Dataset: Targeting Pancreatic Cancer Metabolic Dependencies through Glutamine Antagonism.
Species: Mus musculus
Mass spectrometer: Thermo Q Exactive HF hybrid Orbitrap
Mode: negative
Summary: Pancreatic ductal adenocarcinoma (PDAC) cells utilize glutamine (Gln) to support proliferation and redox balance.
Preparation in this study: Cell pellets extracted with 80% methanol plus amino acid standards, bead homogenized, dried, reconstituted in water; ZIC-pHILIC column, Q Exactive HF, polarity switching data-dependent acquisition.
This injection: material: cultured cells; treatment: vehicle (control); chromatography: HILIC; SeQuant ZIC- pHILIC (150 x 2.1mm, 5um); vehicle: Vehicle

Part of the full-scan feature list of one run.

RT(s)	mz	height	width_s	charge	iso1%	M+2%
463	339.122	3.8e4	23	-	-	-
463	266.044	3.7e4	20	-	-	-
463	150.016	3.6e4	24	-	-	-
463	78.017	3.3e4	18	-	-	-
463	353.054	3.2e4	16	-	-	-
463	129.031	3.1e4	16	-	-	-
463	121.981	3.0e4	12	-	-	-
463	330.179	2.7e4	9	-	-	-
464	121.914	8.9e4	10	-	-	-
464	78.051	7.4e4	11	-	-	-
464	543.138	6.2e4	20	-	-	-
464	743.403	6.1e4	19	1	41	-
464	78.050	5.3e4	12	-	-	-
464	152.918	3.9e4	15	-	-	-
464	290.058	3.1e4	27	-	-	-
466	155.009	1.7e5	16	1	5	-
466	121.936	1.2e5	16	-	-	-
466	121.958	8.9e4	6	-	-	-
466	267.996	8.6e4	18	-	-	-
466	78.028	8.2e4	7	-	-	-
466	598.148	5.1e4	12	1	25	-
466	152.918	4.1e4	20	-	-	-
466	174.098	3.1e4	24	-	-	-
466	121.891	3.1e4	15	-	-	-
466	176.056	2.8e4	7	-	-	-
467	135.001	1.7e5	9	-	-	-
467	121.937	1.1e5	14	-	-	-
467	121.915	8.4e4	7	-	-	-
467	121.959	7.6e4	9	-	-	-
467	78.039	6.9e4	8	-	-	-
467	78.028	6.9e4	11	-	-	-
467	132.055	6.3e4	7	-	-	-
467	91.029	3.7e4	19	-	-	-
467	157.050	3.2e4	6	-	-	-
467	397.118	3.1e4	20	-	-	-
467	268.109	3.0e4	23	-	-	-
467	129.031	3.0e4	22	-	-	-
467	78.063	2.9e4	7	-	-	-
467	78.052	2.6e4	11	-	-	-
469	78.039	5.8e4	13	-	-	-
469	121.980	3.2e4	20	-	-	-
469	313.930	2.8e4	25	-	-	-
470	273.075	1.6e5	17	-	-	-
470	137.132	7.9e4	17	-	-	-
470	121.940	7.5e4	5	-	-	-
470	121.916	6.9e4	9	-	-	-
470	121.960	6.1e4	5	-	-	-
470	78.030	4.8e4	11	-	-	-
470	164.071	4.6e4	14	-	-	-
470	267.232	2.6e4	19	-	-	-
470	78.053	2.6e4	14	-	-	-
471	150.920	1.0e5	17	-	-	-
471	78.027	6.5e4	11	-	-	-
471	244.093	5.4e4	15	-	-	-
471	136.100	5.4e4	13	-	-	-
471	89.041	4.9e4	43	-	-	-
471	143.107	2.7e4	41	-	-	-
472	130.059	1.1e5	12	-	-	-
472	116.933	8.4e4	199	-	-	-
472	137.074	7.5e4	15	-	-	-
474	121.912	5.8e4	4	-	-	-
474	78.049	5.3e4	5	-	-	-
474	78.037	4.2e4	9	-	-	-
475	266.997	1.2e5	10	-	-	-
475	109.039	5.8e4	5	-	-	-
475	130.060	5.7e4	8	-	-	-
475	235.953	4.8e4	20	-	-	-
475	137.075	4.1e4	18	-	-	-
475	91.029	3.5e4	8	-	-	-
476	89.008	3.7e4	5	-	-	-
478	213.012	9.8e4	12	-	-	-
478	388.183	9.1e4	27	1	19	-
478	121.936	4.2e4	5	-	-	-
478	121.959	4.2e4	11	-	-	-
478	78.028	3.9e4	8	-	-	-
479	128.060	1.1e5	6	-	-	-
479	166.014	7.7e4	23	-	-	-
479	415.230	6.7e4	20	1	18	-
479	121.914	4.0e4	9	-	-	-
479	127.896	3.4e4	71	-	-	-
479	301.999	3.3e4	11	-	-	-
483	107.035	1.8e5	7	-	-	-
483	78.029	2.9e4	13	-	-	-
484	83.024	3.3e4	6	-	-	-
486	94.962	7.0e4	25	-	-	-
486	146.012	5.9e4	6	-	-	-
486	322.008	5.1e4	16	-	-	-
486	154.022	4.7e4	20	-	-	-
486	204.085	4.4e4	17	-	-	-
487	121.960	3.1e4	10	-	-	-
488	153.053	2.9e4	16	-	-	-
488	121.915	2.8e4	19	-	-	-
490	134.864	9.5e4	20	-	-	-
490	94.997	8.3e4	14	-	-	-
490	328.022	7.8e4	15	1	9	-
490	166.093	7.6e4	14	-	-	-
490	127.983	5.7e4	12	-	-	-
490	192.033	5.0e4	16	-	-	-
490	121.937	4.1e4	16	-	-	-
490	156.052	3.3e4	17	-	-	-
490	153.054	3.1e4	19	-	-	-
490	231.023	2.6e4	14	-	-	-
491	225.064	3.6e4	15	-	-	-
491	148.076	3.2e4	9	-	-	-
492	84.044	3.0e4	14	-	-	-
494	98.023	1.6e5	15	-	-	-
494	89.041	4.7e4	23	-	-	-
494	203.067	4.6e4	17	-	-	-
494	164.071	2.7e4	34	-	-	-
495	146.013	1.3e5	13	-	-	-
495	146.077	9.2e4	14	-	-	-
495	94.963	8.8e4	14	-	-	-
495	78.052	2.9e4	14	-	-	-
495	121.961	2.8e4	19	-	-	-
496	166.015	8.5e4	14	-	-	-
496	104.034	5.8e4	15	-	-	-
496	91.005	3.3e4	39	-	-	-
496	185.081	3.2e4	60	-	-	-
496	241.107	3.2e4	21	-	-	-
497	159.076	8.2e4	17	-	-	-
497	121.938	3.7e4	6	-	-	-
499	367.134	5.8e4	10	1	16	24
499	217.835	3.4e4	23	-	-	-
499	224.802	3.2e4	25	-	-	-
500	215.837	1.1e5	18	-	-	-
500	121.939	3.8e4	13	-	-	-
501	121.937	3.9e4	9	-	-	-
503	166.092	8.6e4	12	-	-	-
503	111.008	4.5e4	48	-	-	-
503	121.916	3.0e4	22	-	-	-
504	170.020	1.2e5	51	-	-	-
504	283.077	4.1e4	25	-	-	-
504	227.906	2.7e4	43	-	-	-
504	226.800	2.6e4	19	-	-	-
505	169.097	1.1e5	91	-	-	-
505	185.021	5.3e4	14	-	-	-
505	349.099	5.2e4	14	1	15	-
507	110.035	5.5e4	17	-	-	-
507	256.059	4.4e4	18	-	-	-
507	111.007	4.2e4	34	-	-	-
508	145.060	2.9e4	18	-	-	-
508	386.167	2.8e4	23	-	-	-
509	106.040	1.4e5	9	-	-	-
509	199.037	8.6e4	14	-	-	-
509	264.059	5.5e4	16	-	-	-
509	89.041	4.4e4	7	-	-	-
509	157.122	3.0e4	53	-	-	-
511	189.087	1.5e5	18	1	6	-
511	222.097	6.3e4	17	-	-	-
511	121.941	3.4e4	9	-	-	-
511	78.053	2.6e4	7	-	-	-
512	155.045	1.1e5	16	-	-	-
513	127.982	1.1e5	21	-	-	-
514	359.156	2.8e4	42	-	-	-
516	121.918	2.7e4	18	-	-	-
517	94.962	9.8e4	30	-	-	-
517	166.014	8.5e4	25	-	-	-
517	377.141	3.5e4	70	-	-	-
517	76.956	2.6e4	51	-	-	-
517	108.019	2.6e4	17	-	-	-
518	185.092	7.3e4	19	-	-	-
518	248.924	3.3e4	15	-	-	-
518	121.916	3.1e4	21	-	-	-
518	78.030	2.7e4	16	-	-	-
520	293.113	6.8e4	25	1	18	-
520	75.008	4.4e4	26	-	-	-
522	78.052	3.0e4	8	-	-	-
522	157.050	2.9e4	84	-	-	-
523	150.992	9.5e4	15	-	-	-
523	78.029	2.9e4	5	-	-	-
523	339.085	2.8e4	13	-	-	-
525	172.023	1.0e5	17	-	-	-
525	107.035	5.8e4	14	-	-	-
525	310.035	3.8e4	23	1	21	-
525	361.129	3.3e4	17	-	-	-
526	151.058	1.1e5	17	-	-	-
526	94.996	1.0e5	21	-	-	-
526	150.074	3.6e4	11	-	-	-
526	76.981	2.6e4	32	-	-	-
527	168.049	9.5e4	139	-	-	-
527	128.036	8.7e4	19	-	-	-
527	133.014	6.9e4	13	-	-	-
527	416.177	3.3e4	29	1	24	-
527	78.053	2.6e4	10	-	-	-
528	140.070	1.2e5	56	-	-	-
528	89.041	4.8e4	10	-	-	-
530	279.098	6.9e4	24	1	16	-
530	784.147	4.9e4	21	-	-	-
530	93.000	4.5e4	168	-	-	-
530	121.939	3.4e4	29	-	-	-
530	76.981	2.6e4	23	-	-	-
531	339.097	3.1e4	74	-	-	-
533	127.983	9.7e4	29	-	-	-
533	233.077	4.6e4	17	-	-	-
533	111.019	3.0e4	18	-	-	-
534	143.045	5.0e4	17	-	-	-
534	296.073	3.8e4	13	-	-	-
534	78.030	2.7e4	21	-	-	-
535	362.094	3.3e4	15	-	-	-
537	134.864	7.2e4	21	-	-	-
537	121.917	2.7e4	12	-	-	-
537	173.045	2.7e4	31	-	-	-
538	116.093	9.8e4	15	-	-	-
538	122.109	5.2e4	16	-	-	-
538	255.109	4.3e4	37	-	-	-
538	174.954	3.8e4	53	-	-	-
538	215.103	3.4e4	24	-	-	-
538	446.188	3.1e4	33	-	-	-
538	172.999	2.7e4	19	-	-	-
539	127.982	8.2e4	16	-	-	-
539	315.130	3.7e4	23	-	-	-
539	121.938	3.5e4	7	-	-	-
541	107.035	4.1e4	12	-	-	-
541	78.052	3.3e4	11	-	-	-
542	121.081	3.4e4	12	-	-	-
542	78.029	3.2e4	21	-	-	-
543	150.041	1.1e5	9	-	-	-
543	78.052	3.0e4	13	-	-	-
543	91.037	2.9e4	27	-	-	-
545	116.093	8.3e4	12	-	-	-
545	89.041	5.1e4	9	-	-	-
545	122.108	4.8e4	16	-	-	-
545	122.059	3.9e4	17	-	-	-
545	260.088	3.3e4	18	-	-	-
545	121.960	3.2e4	15	-	-	-
546	493.171	8.4e4	19	-	-	-
546	587.156	3.9e4	15	1	26	-
546	78.040	2.8e4	15	-	-	-
546	78.028	2.7e4	7	-	-	-
547	345.079	6.0e4	14	-	-	-
547	344.058	4.6e4	23	1	16	-
547	216.942	4.3e4	19	-	-	-
547	157.122	3.1e4	64	-	-	-
547	111.007	2.9e4	59	-	-	-
547	471.126	2.9e4	21	-	-	-
549	565.174	9.9e4	14	1	21	-
549	283.081	5.1e4	16	-	-	-
549	179.034	3.9e4	21	-	-	-
549	362.102	3.7e4	13	-	-	-
549	78.052	3.1e4	8	-	-	-
550	78.029	2.9e4	7	-	-	-
551	281.999	1.0e5	15	1	11	-
551	94.963	9.8e4	29	-	-	-
551	166.015	7.7e4	36	-	-	-
551	374.167	6.0e4	19	1	19	-
551	225.908	4.8e4	80	-	-	-
551	91.005	3.3e4	26	-	-	-
551	172.916	3.1e4	39	-	-	-
551	78.052	2.8e4	11	-	-	-
551	76.957	2.6e4	54	-	-	-
553	165.019	1.6e5	42	-	-	-
553	259.129	1.4e5	33	1	8	-
553	140.070	1.1e5	51	-	-	-
553	114.033	6.4e4	17	-	-	-
553	120.045	3.5e4	13	-	-	-
554	89.041	5.6e4	11	-	-	-
554	367.117	4.8e4	42	-	-	-
555	94.996	1.0e5	6	-	-	-
555	166.092	7.5e4	6	-	-	-
555	91.036	3.4e4	9	-	-	-
555	172.998	3.0e4	19	-	-	-
555	282.001	2.7e4	13	-	-	-
555	76.981	2.7e4	9	-	-	-
559	134.864	6.4e4	37	-	-	-
562	105.018	1.7e5	16	-	-	-
562	145.061	1.5e5	14	-	-	-
562	114.033	3.7e4	7	-	-	-
562	114.077	3.2e4	10	-	-	-
562	155.946	2.7e4	33	-	-	-
562	91.037	2.7e4	22	-	-	-
563	94.963	9.7e4	18	-	-	-
563	166.015	6.6e4	19	-	-	-
565	107.035	9.6e4	5	-	-	-
567	166.093	7.2e4	18	-	-	-
567	89.041	5.0e4	23	-	-	-
568	151.060	1.2e5	13	-	-	-
570	91.005	3.3e4	13	-	-	-
570	78.029	2.7e4	11	-	-	-
571	194.868	1.1e5	146	-	-	-
571	180.022	1.1e5	12	1	10	-
571	190.045	8.5e4	12	-	-	-
571	392.166	4.6e4	34	-	-	-
571	121.938	4.3e4	19	-	-	-
571	265.043	3.4e4	14	-	-	-
571	409.122	2.9e4	14	-	-	-
571	157.122	2.7e4	80	-	-	-
571	173.044	2.6e4	45	-	-	-
572	245.113	1.7e5	13	1	7	-
572	93.033	3.6e4	28	-	-	-
572	415.130	3.5e4	17	-	-	-
572	163.040	3.3e4	8	-	-	-
572	282.120	2.8e4	12	-	-	-
574	189.090	1.8e5	13	-	-	-
574	383.121	1.8e5	13	1	19	-
574	216.098	1.4e5	17	1	7	-
574	228.098	1.2e5	13	1	10	-
574	121.960	3.6e4	13	-	-	-
574	259.004	3.6e4	12	-	-	-
574	78.052	3.0e4	17	-	-	-
575	401.180	1.5e5	17	-	-	-
575	403.176	1.0e5	13	-	-	-
575	196.866	8.3e4	149	-	-	-
575	161.056	8.0e4	9	-	-	-
575	202.082	5.6e4	17	-	-	-
575	242.040	4.5e4	23	-	-	-
575	121.916	3.5e4	13	-	-	-
575	121.961	3.3e4	9	-	-	-
575	157.050	2.8e4	27	-	-	-
576	94.962	8.5e4	13	-	-	-
576	94.996	8.4e4	9	-	-	-
576	180.109	8.2e4	9	-	-	-
576	121.939	4.5e4	6	-	-	-
576	252.067	4.4e4	20	-	-	-
576	78.052	3.1e4	10	-	-	-
576	163.039	2.7e4	16	-	-	-
577	422.177	1.0e5	16	-	-	-
577	131.045	7.7e4	17	-	-	-
577	195.999	4.6e4	133	-	-	-
577	121.917	3.3e4	21	-	-	-
579	180.023	7.3e4	17	-	-	-
579	131.045	6.1e4	14	-	-	-
579	401.155	6.1e4	15	1	20	-
580	121.937	3.2e4	6	-	-	-
580	160.061	3.2e4	14	-	-	-
580	78.028	2.7e4	5	-	-	-
580	78.051	2.7e4	4	-	-	-
581	94.996	1.0e5	6	-	-	-
581	128.035	8.2e4	27	-	-	-
581	166.092	6.3e4	6	-	-	-
581	411.182	5.5e4	13	-	-	-
581	75.008	2.8e4	10	-	-	-
581	205.135	2.7e4	15	-	-	-
583	256.059	4.6e4	15	-	-	-
583	121.963	2.7e4	5	-	-	-
584	349.099	4.5e4	15	-	-	-
585	107.035	5.7e4	5	-	-	-
585	91.037	3.0e4	22	-	-	-
586	283.078	1.9e5	13	1	6	-
586	290.087	5.0e4	19	1	14	-
586	78.052	2.8e4	15	-	-	-
588	167.057	9.4e4	60	1	10	-
590	241.093	1.0e5	22	-	-	-
591	111.019	1.5e5	17	-	-	-
591	172.999	3.0e4	19	-	-	-
591	155.945	2.8e4	22	-	-	-
591	157.050	2.8e4	33	-	-	-
593	287.051	1.4e5	18	-	-	-
593	127.983	9.5e4	24	-	-	-
593	171.077	8.0e4	13	-	-	-
593	202.071	5.5e4	12	-	-	-
594	94.996	9.0e4	6	-	-	-
594	206.046	8.6e4	42	1	7	-
594	239.003	6.2e4	14	-	-	-
594	166.091	5.8e4	6	-	-	-
594	194.939	5.3e4	43	-	-	-
594	162.959	4.3e4	36	-	-	-
594	155.946	3.5e4	31	-	-	-
594	121.938	3.3e4	8	-	-	-
594	78.958	3.0e4	17	-	-	-
595	121.961	3.0e4	17	-	-	-
598	107.035	1.0e5	6	-	-	-
598	75.008	6.2e4	15	-	-	-
598	134.972	2.7e4	39	-	-	-
599	137.103	3.3e4	28	-	-	-
599	122.966	2.8e4	21	-	-	-
601	121.028	9.8e4	102	-	-	-
602	205.832	9.1e4	56	1	9	-
602	82.953	3.8e4	31	-	-	-
602	78.966	3.0e4	105	-	-	-
603	145.061	3.7e4	6	-	-	-
603	121.940	3.0e4	6	-	-	-
604	96.976	1.1e5	136	-	-	-
604	267.024	4.3e4	12	-	-	-
606	94.996	1.2e5	35	-	-	-
606	128.035	9.2e4	32	-	-	-
606	166.092	6.7e4	31	-	-	-
606	172.998	3.8e4	26	-	-	-
606	121.936	3.6e4	9	-	-	-
606	91.036	3.4e4	27	-	-	-
606	76.981	3.1e4	26	-	-	-
606	78.051	3.0e4	9	-	-	-
607	244.972	7.0e4	11	-	-	-
607	89.041	5.2e4	17	-	-	-
607	179.055	2.7e4	34	-	-	-
607	121.959	2.7e4	13	-	-	-
608	268.104	5.1e4	14	-	-	-
608	292.891	2.9e4	50	-	-	-
609	173.957	1.2e5	37	-	-	-
609	201.087	1.0e5	13	-	-	-
609	338.003	9.0e4	13	-	-	-
609	203.834	7.5e4	58	-	-	-
609	121.960	3.0e4	18	-	-	-
609	207.829	2.9e4	62	-	-	-
611	139.006	1.8e5	27	-	-	-
611	94.963	1.1e5	8	-	-	-
611	129.012	6.4e4	37	1	9	-
611	167.057	6.2e4	25	-	-	-
611	174.954	5.9e4	44	-	-	-
611	320.091	4.7e4	13	-	-	-
611	121.915	3.2e4	26	-	-	-
